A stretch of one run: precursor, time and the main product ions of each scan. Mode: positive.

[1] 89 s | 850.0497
peak_mz=125.0286 | relInt=16.3
peak_mz=183.0928 | relInt=23.8
peak_mz=230.9278 | relInt=22.2
peak_mz=245.9326 | relInt=27.0
peak_mz=246.9250 | relInt=27.8
peak_mz=291.9437 | relInt=17.1
peak_mz=376.8661 | relInt=17.5
peak_mz=440.0111 | relInt=22.6
peak_mz=481.9960 | relInt=17.1
peak_mz=494.0855 | relInt=17.9
peak_mz=543.9597 | relInt=16.7
peak_mz=556.8356 | relInt=19.8
peak_mz=581.7490 | relInt=20.2
peak_mz=622.6264 | relInt=17.9
peak_mz=650.9516 | relInt=23.4
peak_mz=807.9963 | relInt=100.0
peak_mz=808.1328 | relInt=18.7
peak_mz=850.0419 | relInt=32.2

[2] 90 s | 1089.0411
peak_mz=147.0726 | relInt=49.4
peak_mz=167.0435 | relInt=53.8
peak_mz=167.1065 | relInt=36.9
peak_mz=168.0392 | relInt=100.0
peak_mz=171.0613 | relInt=23.8
peak_mz=258.9632 | relInt=35.0
peak_mz=275.0960 | relInt=25.6
peak_mz=382.8052 | relInt=33.7
peak_mz=570.8972 | relInt=31.2
peak_mz=666.5842 | relInt=27.5
peak_mz=709.8680 | relInt=23.8
peak_mz=791.9493 | relInt=28.8
peak_mz=805.9456 | relInt=24.4
peak_mz=862.3802 | relInt=30.6
peak_mz=899.8353 | relInt=38.7
peak_mz=935.0388 | relInt=28.8
peak_mz=944.0203 | relInt=58.1
peak_mz=970.8868 | relInt=33.7

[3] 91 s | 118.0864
peak_mz=97.0056 | relInt=14.9
peak_mz=99.9508 | relInt=16.4
peak_mz=113.9643 | relInt=16.4
peak_mz=118.0881 | relInt=100.0

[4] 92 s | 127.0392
peak_mz=84.9603 | relInt=52.4
peak_mz=127.0370 | relInt=100.0

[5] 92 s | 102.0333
peak_mz=79.0205 | relInt=63.7
peak_mz=88.0222 | relInt=90.4
peak_mz=97.0272 | relInt=100.0

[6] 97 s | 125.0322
peak_mz=84.9584 | relInt=100.0
peak_mz=84.9767 | relInt=51.1
peak_mz=98.0638 | relInt=69.6

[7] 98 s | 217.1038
peak_mz=99.0465 | relInt=16.2
peak_mz=107.0832 | relInt=19.0
peak_mz=115.9807 | relInt=28.2
peak_mz=152.1101 | relInt=15.3
peak_mz=159.9938 | relInt=35.6
peak_mz=173.1397 | relInt=28.2
peak_mz=174.9387 | relInt=20.8
peak_mz=192.9925 | relInt=25.0
peak_mz=193.9658 | relInt=31.0
peak_mz=194.9526 | relInt=24.1
peak_mz=212.9583 | relInt=24.5
peak_mz=217.1060 | relInt=100.0

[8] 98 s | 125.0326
peak_mz=84.9568 | relInt=55.3
peak_mz=108.0469 | relInt=75.3
peak_mz=125.0299 | relInt=100.0

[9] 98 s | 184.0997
peak_mz=90.9513 | relInt=22.9
peak_mz=108.0397 | relInt=22.1
peak_mz=109.0670 | relInt=25.5
peak_mz=113.9600 | relInt=22.1
peak_mz=122.9699 | relInt=28.1
peak_mz=125.0352 | relInt=20.3
peak_mz=125.9817 | relInt=26.8
peak_mz=126.9474 | relInt=19.9
peak_mz=130.9632 | relInt=19.5
peak_mz=141.9561 | relInt=53.2
peak_mz=157.1301 | relInt=20.8
peak_mz=159.9694 | relInt=100.0
peak_mz=160.9052 | relInt=15.1
peak_mz=161.9508 | relInt=25.1
peak_mz=167.9812 | relInt=21.2
peak_mz=177.9803 | relInt=19.9
peak_mz=181.0167 | relInt=33.8
peak_mz=184.1001 | relInt=25.1

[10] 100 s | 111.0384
peak_mz=79.0229 | relInt=13.9
peak_mz=87.0044 | relInt=47.4
peak_mz=88.0231 | relInt=100.0
peak_mz=97.0095 | relInt=46.0
peak_mz=97.0311 | relInt=69.3
peak_mz=97.1035 | relInt=9.5
peak_mz=99.0157 | relInt=49.6

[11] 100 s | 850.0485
peak_mz=238.9561 | relInt=20.9
peak_mz=373.0859 | relInt=21.4
peak_mz=438.9292 | relInt=24.2
peak_mz=452.9494 | relInt=26.5
peak_mz=488.7401 | relInt=39.5
peak_mz=553.6642 | relInt=24.6
peak_mz=563.9551 | relInt=22.3
peak_mz=567.8422 | relInt=34.4
peak_mz=570.6785 | relInt=22.3
peak_mz=582.6984 | relInt=22.3
peak_mz=583.9755 | relInt=27.4
peak_mz=655.9615 | relInt=32.6
peak_mz=664.8810 | relInt=28.8
peak_mz=667.5645 | relInt=27.9
peak_mz=807.9996 | relInt=100.0
peak_mz=808.9989 | relInt=30.2
peak_mz=809.0442 | relInt=23.7
peak_mz=850.0361 | relInt=71.1

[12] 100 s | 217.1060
peak_mz=95.0847 | relInt=42.7
peak_mz=112.1233 | relInt=47.0
peak_mz=155.0019 | relInt=48.7
peak_mz=177.9886 | relInt=65.8
peak_mz=182.0881 | relInt=37.6
peak_mz=194.9192 | relInt=5.1
peak_mz=217.1045 | relInt=100.0

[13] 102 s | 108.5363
peak_mz=87.0081 | relInt=28.6
peak_mz=89.5087 | relInt=36.3
peak_mz=98.5112 | relInt=100.0
peak_mz=98.5841 | relInt=5.7
peak_mz=100.0979 | relInt=4.5

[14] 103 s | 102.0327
peak_mz=79.0158 | relInt=84.2
peak_mz=84.9584 | relInt=61.4
peak_mz=88.0220 | relInt=100.0
peak_mz=100.0342 | relInt=45.6
peak_mz=102.0343 | relInt=84.2

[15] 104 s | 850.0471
peak_mz=141.0767 | relInt=28.4
peak_mz=246.9250 | relInt=43.2
peak_mz=299.9319 | relInt=22.9
peak_mz=320.9221 | relInt=30.6
peak_mz=328.9630 | relInt=24.6
peak_mz=340.9465 | relInt=35.5
peak_mz=389.9793 | relInt=23.5
peak_mz=438.0760 | relInt=32.8
peak_mz=460.9894 | relInt=29.0
peak_mz=518.9266 | relInt=24.0
peak_mz=543.9642 | relInt=35.5
peak_mz=544.8362 | relInt=32.3
peak_mz=566.7109 | relInt=29.0
peak_mz=618.8475 | relInt=23.5
peak_mz=650.7690 | relInt=24.6
peak_mz=807.9919 | relInt=100.0
peak_mz=808.9938 | relInt=37.2
peak_mz=850.0501 | relInt=33.9

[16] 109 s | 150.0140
peak_mz=84.9621 | relInt=32.3
peak_mz=110.0117 | relInt=40.0
peak_mz=127.0013 | relInt=24.6
peak_mz=146.0258 | relInt=40.0
peak_mz=150.0149 | relInt=100.0

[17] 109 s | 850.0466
peak_mz=140.0657 | relInt=25.4
peak_mz=173.9883 | relInt=30.1
peak_mz=227.9200 | relInt=33.0
peak_mz=230.9188 | relInt=27.7
peak_mz=251.9167 | relInt=38.2
peak_mz=347.0817 | relInt=31.8
peak_mz=384.0938 | relInt=26.0
peak_mz=432.9157 | relInt=32.4
peak_mz=539.0104 | relInt=27.7
peak_mz=660.5523 | relInt=54.3
peak_mz=675.9758 | relInt=27.7
peak_mz=791.1722 | relInt=33.0
peak_mz=807.4082 | relInt=25.4
peak_mz=807.9991 | relInt=100.0
peak_mz=808.9957 | relInt=56.1
peak_mz=828.5916 | relInt=27.7
peak_mz=844.7660 | relInt=26.0
peak_mz=850.0538 | relInt=43.9

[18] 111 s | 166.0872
peak_mz=84.9575 | relInt=61.8
peak_mz=89.9645 | relInt=60.5
peak_mz=107.0359 | relInt=74.1
peak_mz=108.0419 | relInt=76.6
peak_mz=118.9539 | relInt=19.8
peak_mz=120.0786 | relInt=70.4
peak_mz=126.9879 | relInt=45.7
peak_mz=131.0475 | relInt=63.0
peak_mz=139.9810 | relInt=67.9
peak_mz=142.9806 | relInt=85.2
peak_mz=143.9744 | relInt=77.8
peak_mz=143.9956 | relInt=100.0
peak_mz=148.0144 | relInt=56.8
peak_mz=149.0877 | relInt=22.2
peak_mz=150.0650 | relInt=77.8
peak_mz=162.0193 | relInt=63.0
peak_mz=162.0623 | relInt=16.1

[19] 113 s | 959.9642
peak_mz=167.0449 | relInt=20.0
peak_mz=247.0688 | relInt=18.1
peak_mz=330.8479 | relInt=7.0
peak_mz=432.8621 | relInt=16.5
peak_mz=468.7515 | relInt=10.8
peak_mz=477.8114 | relInt=9.8
peak_mz=510.8215 | relInt=7.0
peak_mz=533.8310 | relInt=12.7
peak_mz=575.7573 | relInt=10.5
peak_mz=596.7173 | relInt=16.8
peak_mz=701.9305 | relInt=9.5
peak_mz=725.9053 | relInt=8.3
peak_mz=822.0073 | relInt=13.3
peak_mz=825.9731 | relInt=15.9
peak_mz=857.1640 | relInt=7.9
peak_mz=909.9656 | relInt=8.9
peak_mz=957.9937 | relInt=13.6
peak_mz=959.9635 | relInt=100.0

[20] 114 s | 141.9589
peak_mz=81.0665 | relInt=22.8
peak_mz=82.0250 | relInt=100.0
peak_mz=123.0097 | relInt=37.5
peak_mz=125.0286 | relInt=26.6
peak_mz=125.0953 | relInt=22.3
peak_mz=130.0322 | relInt=24.5

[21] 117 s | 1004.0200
peak_mz=83.0208 | relInt=17.2
peak_mz=86.1011 | relInt=24.5
peak_mz=349.8721 | relInt=12.0
peak_mz=372.7943 | relInt=17.5
peak_mz=433.7804 | relInt=12.6
peak_mz=452.0320 | relInt=18.1
peak_mz=487.1990 | relInt=13.8
peak_mz=565.9777 | relInt=12.0
peak_mz=583.6636 | relInt=14.4
peak_mz=619.9508 | relInt=13.2
peak_mz=633.8619 | relInt=12.3
peak_mz=682.7295 | relInt=16.6
peak_mz=862.8414 | relInt=13.5
peak_mz=872.0273 | relInt=13.8
peak_mz=882.9682 | relInt=13.5
peak_mz=943.9928 | relInt=100.0
peak_mz=944.9954 | relInt=30.4
peak_mz=946.0103 | relInt=11.7

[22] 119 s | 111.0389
peak_mz=87.0007 | relInt=30.1
peak_mz=88.0086 | relInt=35.7
peak_mz=88.0229 | relInt=72.9
peak_mz=88.1168 | relInt=10.2
peak_mz=89.9927 | relInt=10.7
peak_mz=96.0077 | relInt=100.0
peak_mz=97.0265 | relInt=36.7
peak_mz=100.9409 | relInt=11.7

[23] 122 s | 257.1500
peak_mz=83.0834 | relInt=22.5
peak_mz=84.0429 | relInt=22.5
peak_mz=101.0708 | relInt=32.5
peak_mz=111.0783 | relInt=72.1
peak_mz=111.1195 | relInt=27.1
peak_mz=128.1103 | relInt=26.7
peak_mz=129.0663 | relInt=100.0
peak_mz=130.0504 | relInt=59.6
peak_mz=145.0617 | relInt=31.2
peak_mz=147.0771 | relInt=99.6
peak_mz=181.0569 | relInt=17.9
peak_mz=196.0672 | relInt=27.5
peak_mz=203.0338 | relInt=18.3
peak_mz=239.1471 | relInt=55.0
peak_mz=240.1282 | relInt=27.1
peak_mz=240.1653 | relInt=19.6
peak_mz=240.2115 | relInt=23.8
peak_mz=257.1466 | relInt=72.5

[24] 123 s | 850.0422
peak_mz=235.9787 | relInt=26.1
peak_mz=237.0058 | relInt=36.2
peak_mz=246.9312 | relInt=25.5
peak_mz=275.1586 | relInt=38.3
peak_mz=297.1446 | relInt=31.4
peak_mz=298.1512 | relInt=37.8
peak_mz=319.1253 | relInt=27.1
peak_mz=330.9706 | relInt=32.4
peak_mz=353.0733 | relInt=36.2
peak_mz=409.7817 | relInt=28.7
peak_mz=411.9252 | relInt=29.2
peak_mz=573.3077 | relInt=26.6
peak_mz=609.4824 | relInt=33.0
peak_mz=643.0736 | relInt=29.8
peak_mz=711.1873 | relInt=39.4
peak_mz=807.9971 | relInt=100.0
peak_mz=808.9922 | relInt=49.5
peak_mz=850.0314 | relInt=59.6

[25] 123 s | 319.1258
peak_mz=130.0231 | relInt=27.4
peak_mz=146.0594 | relInt=19.6
peak_mz=172.1393 | relInt=21.0
peak_mz=174.0170 | relInt=27.9
peak_mz=186.0852 | relInt=18.7
peak_mz=189.0445 | relInt=23.7
peak_mz=191.0412 | relInt=32.4
peak_mz=215.0375 | relInt=8.2
peak_mz=225.0628 | relInt=21.5
peak_mz=231.0576 | relInt=14.2
peak_mz=233.0550 | relInt=20.5
peak_mz=240.0945 | relInt=13.2
peak_mz=257.1360 | relInt=26.5
peak_mz=258.1402 | relInt=28.8
peak_mz=277.1472 | relInt=18.3
peak_mz=303.1383 | relInt=14.2
peak_mz=304.9201 | relInt=19.2
peak_mz=319.1277 | relInt=100.0

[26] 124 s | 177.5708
peak_mz=83.0835 | relInt=19.8
peak_mz=91.0514 | relInt=26.4
peak_mz=107.0812 | relInt=17.6
peak_mz=110.9771 | relInt=29.1
peak_mz=112.0835 | relInt=17.6
peak_mz=115.9978 | relInt=30.4
peak_mz=116.0235 | relInt=10.1
peak_mz=118.0860 | relInt=20.7
peak_mz=119.0211 | relInt=18.5
peak_mz=119.0515 | relInt=24.7
peak_mz=121.9910 | relInt=16.7
peak_mz=124.0061 | relInt=25.6
peak_mz=137.0100 | relInt=27.3
peak_mz=143.0219 | relInt=21.1
peak_mz=157.0282 | relInt=16.7
peak_mz=157.0586 | relInt=37.0
peak_mz=166.0608 | relInt=100.0
peak_mz=175.0673 | relInt=27.8

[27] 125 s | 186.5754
peak_mz=100.9369 | relInt=40.3
peak_mz=119.9772 | relInt=41.7
peak_mz=133.0256 | relInt=14.6
peak_mz=133.9719 | relInt=19.4
peak_mz=135.0185 | relInt=18.1
peak_mz=142.1555 | relInt=38.9
peak_mz=143.0219 | relInt=30.6
peak_mz=148.0554 | relInt=40.3
peak_mz=157.1527 | relInt=31.2
peak_mz=165.0417 | relInt=45.1
peak_mz=165.9598 | relInt=25.7
peak_mz=166.0623 | relInt=55.6
peak_mz=168.9851 | relInt=27.8
peak_mz=169.0962 | relInt=32.6
peak_mz=172.9933 | relInt=29.2
peak_mz=175.0439 | relInt=54.2
peak_mz=175.0692 | relInt=100.0
peak_mz=178.0762 | relInt=25.0

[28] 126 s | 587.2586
peak_mz=151.0479 | relInt=46.7
peak_mz=167.0500 | relInt=57.4
peak_mz=183.0443 | relInt=49.2
peak_mz=201.0531 | relInt=47.5
peak_mz=258.0779 | relInt=44.3
peak_mz=287.1103 | relInt=48.4
peak_mz=289.1145 | relInt=62.3
peak_mz=297.1392 | relInt=100.0
peak_mz=349.0546 | relInt=54.9
peak_mz=415.1164 | relInt=45.1
peak_mz=419.0934 | relInt=46.7
peak_mz=423.6718 | relInt=44.3
peak_mz=431.0151 | relInt=50.8
peak_mz=436.1311 | relInt=48.4
peak_mz=458.9643 | relInt=46.7
peak_mz=501.1912 | relInt=84.4
peak_mz=502.1855 | relInt=57.4
peak_mz=587.2589 | relInt=85.3

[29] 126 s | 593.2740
peak_mz=191.0410 | relInt=34.0
peak_mz=211.0770 | relInt=20.7
peak_mz=216.0357 | relInt=18.1
peak_mz=233.0593 | relInt=23.6
peak_mz=241.0874 | relInt=19.9
peak_mz=249.2043 | relInt=21.0
peak_mz=297.1440 | relInt=31.7
peak_mz=310.0617 | relInt=18.8
peak_mz=318.9168 | relInt=25.1
peak_mz=319.1260 | relInt=100.0
peak_mz=320.1255 | relInt=32.8
peak_mz=351.0630 | relInt=25.1
peak_mz=363.0941 | relInt=23.2
peak_mz=399.2312 | relInt=25.5
peak_mz=458.1683 | relInt=23.2
peak_mz=459.6715 | relInt=19.6
peak_mz=573.2753 | relInt=19.2
peak_mz=593.2800 | relInt=52.4

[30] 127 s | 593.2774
peak_mz=109.0006 | relInt=29.5
peak_mz=191.0434 | relInt=57.7
peak_mz=233.0504 | relInt=19.5
peak_mz=257.1653 | relInt=26.4
peak_mz=275.1638 | relInt=26.8
peak_mz=297.1429 | relInt=58.2
peak_mz=301.1068 | relInt=23.2
peak_mz=319.1256 | relInt=100.0
peak_mz=339.0916 | relInt=27.7
peak_mz=404.1274 | relInt=28.2
peak_mz=451.2039 | relInt=20.5
peak_mz=458.1639 | relInt=19.5
peak_mz=466.2067 | relInt=20.0
peak_mz=481.1714 | relInt=20.9
peak_mz=530.6111 | relInt=24.1
peak_mz=573.2675 | relInt=21.4
peak_mz=574.2679 | relInt=26.8
peak_mz=593.2810 | relInt=25.5

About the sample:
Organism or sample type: Homo sapiens
Instrument: maXis
Sample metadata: clinical group: healthy; material: skin swab, Armpit; treatment: common beauty products applied; method: C18 positive ESI, maXis Q-TOF; time: week 6
Title: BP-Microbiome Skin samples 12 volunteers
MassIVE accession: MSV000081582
